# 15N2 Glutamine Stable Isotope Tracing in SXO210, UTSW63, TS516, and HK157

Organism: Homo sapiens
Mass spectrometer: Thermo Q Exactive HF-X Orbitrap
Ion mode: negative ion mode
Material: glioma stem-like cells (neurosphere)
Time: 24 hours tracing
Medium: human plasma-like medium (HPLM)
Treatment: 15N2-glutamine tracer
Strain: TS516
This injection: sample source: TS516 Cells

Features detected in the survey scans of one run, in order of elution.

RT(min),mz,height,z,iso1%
4.52,271.105,4.6e4,-,-
4.54,208.095,1.6e5,-,-
4.56,100.985,5.9e4,-,-
4.56,146.028,5.8e4,-,-
4.58,166.054,7.8e5,-,-
4.58,186.117,6.3e4,-,-
4.59,85.029,7.0e5,-,-
4.59,236.861,5.0e4,-,-
4.61,136.999,6.7e5,-,-
4.61,220.101,5.4e5,-,-
4.61,214.939,1.0e5,-,-
4.61,244.905,9.4e4,-,-
4.61,73.018,6.7e4,-,-
4.63,136.991,1.5e5,-,-
4.63,169.098,1.4e5,-,-
4.63,176.038,7.9e4,-,-
4.65,166.054,7.9e5,-,-
4.65,148.061,4.2e5,-,-
4.65,198.965,7.4e4,-,-
4.65,384.957,6.3e4,-,-
4.67,162.960,7.7e4,-,-
4.67,79.957,4.5e4,-,-
4.71,137.035,1.9e5,-,-
4.71,278.060,1.1e5,-,-
4.71,321.052,6.0e4,-,-
4.71,120.066,5.7e4,-,-
4.71,304.083,4.3e4,-,-
4.73,208.065,1.5e5,-,-
4.73,305.079,1.5e5,-,-
4.73,260.093,7.4e4,-,-
4.75,302.104,9.7e4,-,-
4.75,318.078,5.7e4,-,-
4.75,228.932,4.6e4,-,-
4.75,382.032,4.2e4,-,-
4.77,151.061,1.6e5,-,-
4.77,164.978,6.2e4,-,-
4.77,294.034,4.2e4,-,-
4.79,270.101,3.5e5,-,-
4.81,243.135,9.5e4,-,-
4.81,125.025,8.5e4,-,-
4.81,289.034,8.0e4,-,-
4.81,384.834,7.6e4,-,-
4.81,140.986,7.4e4,-,-
4.81,124.974,7.2e4,-,-
4.81,355.063,6.7e4,-,-
4.81,228.985,6.4e4,-,-
4.81,349.055,5.9e4,-,-
4.81,336.056,5.1e4,-,-
4.81,94.964,5.1e4,-,-
4.81,73.018,4.6e4,-,-
4.81,394.998,3.8e4,-,-
4.83,166.018,2.8e5,-,-
4.83,273.060,2.1e5,-,-
4.83,279.039,2.0e5,-,-
4.83,139.051,8.1e4,-,-
4.83,110.025,7.2e4,-,-
4.83,149.994,7.1e4,-,-
4.83,309.037,7.0e4,-,-
4.85,230.051,6.4e5,-,-
4.85,72.993,5.8e5,-,-
4.85,111.020,3.8e5,-,-
4.85,112.040,1.8e5,-,-
4.85,306.058,1.1e5,-,-
4.85,333.081,8.3e4,-,-
4.85,371.037,7.1e4,-,-
4.85,281.036,5.3e4,-,-
4.85,296.100,4.8e4,-,-
4.85,303.083,4.5e4,-,-
4.85,335.061,4.1e4,-,-
4.87,128.010,4.0e5,-,-
4.87,325.065,6.4e4,-,-
4.89,214.939,9.8e4,-,-
4.89,232.979,6.8e4,-,-
4.89,229.055,5.0e4,-,-
4.89,229.054,4.2e4,-,-
4.89,115.015,4.0e4,-,-
4.91,82.954,3.8e5,-,-
4.93,110.976,2.6e5,-,-
4.93,204.970,1.4e5,-,-
4.93,202.037,1.4e5,-,-
4.93,84.951,1.2e5,-,-
4.93,168.993,8.5e4,-,-
4.93,158.970,6.3e4,-,-
4.93,254.990,5.6e4,-,-
4.93,192.990,5.2e4,-,-
4.93,142.051,5.0e4,-,-
4.93,92.025,4.8e4,-,-
4.94,157.013,2.2e5,-,-
4.94,100.022,1.9e5,-,-
4.94,220.008,1.8e5,-,-
4.94,144.012,1.2e5,-,-
4.94,172.987,8.8e4,-,-
4.94,217.034,7.8e4,-,-
4.94,239.016,6.7e4,-,-
4.96,384.960,8.3e4,-,-
4.96,167.931,5.2e4,-,-
4.96,165.077,5.1e4,-,-
4.96,294.982,4.4e4,-,-
5.02,191.082,5.8e4,-,-
5.02,220.990,4.6e4,-,-
